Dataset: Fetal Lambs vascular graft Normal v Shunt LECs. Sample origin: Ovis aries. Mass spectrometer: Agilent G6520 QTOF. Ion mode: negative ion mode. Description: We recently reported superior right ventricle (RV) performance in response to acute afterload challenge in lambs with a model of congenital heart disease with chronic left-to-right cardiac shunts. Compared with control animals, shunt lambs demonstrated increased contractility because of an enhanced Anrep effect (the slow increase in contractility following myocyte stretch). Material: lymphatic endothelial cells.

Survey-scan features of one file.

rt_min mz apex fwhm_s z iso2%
5.45 234.930 5.2e3 21 - -
5.45 598.839 3.1e3 18 - -
5.45 482.936 2.8e3 11 - -
5.45 652.804 2.7e3 15 - -
5.45 442.878 1.7e3 16 - -
5.45 616.748 1.5e3 5 - -
5.45 274.923 1.5e3 7 - -
5.47 240.095 4.8e3 9 - -
5.47 269.131 3.4e3 10 - -
5.47 174.974 3.1e3 27 - -
5.47 524.873 2.6e3 22 - -
5.47 738.794 2.5e3 15 - -
5.47 606.867 2.3e3 22 - -
5.47 458.893 2.3e3 9 - -
5.47 662.811 1.9e3 5 - -
5.47 146.112 1.8e3 6 - -
5.47 440.882 1.8e3 8 - -
5.47 794.754 1.8e3 6 - -
5.47 818.771 1.8e3 6 - -
5.47 820.747 1.7e3 9 - -
5.47 348.851 1.7e3 10 - -
5.47 431.180 1.6e3 8 - -
5.47 610.714 1.5e3 6 - -
5.48 210.081 5.2e3 11 - -
5.48 514.844 5.1e3 14 - -
5.48 372.893 4.3e3 16 - -
5.48 96.960 3.6e3 21 - -
5.48 594.843 2.9e3 18 - -
5.48 608.717 2.5e3 10 - -
5.48 350.849 2.4e3 12 - -
5.48 154.923 2.3e3 15 - -
5.48 176.971 2.2e3 24 - -
5.48 570.799 2.0e3 14 - -
5.48 352.848 1.7e3 9 - -
5.48 796.727 1.7e3 5 - -
5.48 296.883 1.6e3 8 - -
5.48 250.879 1.5e3 9 - -
5.48 218.919 1.4e3 6 - -
5.53 456.849 4.7e3 26 - -
5.53 654.769 4.6e3 15 - -
5.53 656.766 3.7e3 15 - -
5.53 142.020 3.7e3 17 - -
5.53 488.925 3.1e3 17 - -
5.53 182.045 3.0e3 17 - -
5.53 382.880 2.3e3 26 - -
5.53 237.091 2.1e3 26 - -
5.53 1040.032 2.0e3 42 - -
5.53 180.063 2.0e3 13 - -
5.53 114.056 1.7e3 5 - -
5.53 138.055 1.5e3 13 - -
5.55 516.804 3.8e3 26 - -
5.55 464.883 2.5e3 17 - -
5.55 714.723 2.4e3 18 - -
5.55 500.790 2.2e3 17 - -
5.55 722.745 1.8e3 5 - -
5.55 706.989 1.6e3 17 - -
5.55 580.788 1.6e3 17 - -
5.55 710.740 1.5e3 9 - -
5.55 194.877 1.5e3 23 - -
5.55 740.765 1.5e3 4 - -
5.57 376.849 3.2e3 14 - -
5.57 174.932 3.2e3 32 - -
5.57 524.837 2.6e3 21 - -
5.57 570.770 2.3e3 26 - -
5.57 658.763 2.2e3 8 - -
5.57 622.840 2.1e3 9 - -
5.57 384.876 2.1e3 21 - -
5.57 546.885 2.0e3 21 - -
5.57 688.834 1.7e3 15 - -
5.57 157.123 1.5e3 18 - -
5.57 908.055 1.4e3 32 - -
5.57 586.846 1.3e3 9 - -
5.58 630.726 4.3e3 26 - -
5.58 127.049 2.6e3 23 - -
5.58 634.721 2.6e3 24 - -
5.58 276.832 2.6e3 13 - -
5.58 736.764 2.5e3 11 - -
5.58 760.793 2.1e3 6 - -
5.58 738.760 2.1e3 4 - -
5.58 274.877 1.7e3 22 - -
5.58 636.715 1.4e3 12 - -
5.58 612.689 1.4e3 8 - -
5.60 318.888 4.7e3 26 - -
5.60 572.764 3.7e3 21 - -
5.60 446.977 2.4e3 10 - -
5.60 605.996 1.6e3 14 - -
5.63 372.850 5.0e3 26 - -
5.63 255.233 4.7e3 26 - -
5.63 690.683 2.4e3 26 - -
5.63 628.730 2.2e3 26 - -
5.63 688.685 2.2e3 18 - -
5.63 430.810 2.1e3 26 - -
5.63 120.039 2.0e3 26 - -
5.63 881.022 1.8e3 21 - -
5.63 558.747 1.7e3 17 - -
5.63 280.826 1.5e3 26 - -
5.63 842.525 1.4e3 13 - -
5.65 432.805 3.3e3 22 - -
5.65 548.720 3.3e3 15 - -
5.65 574.761 3.2e3 14 - -
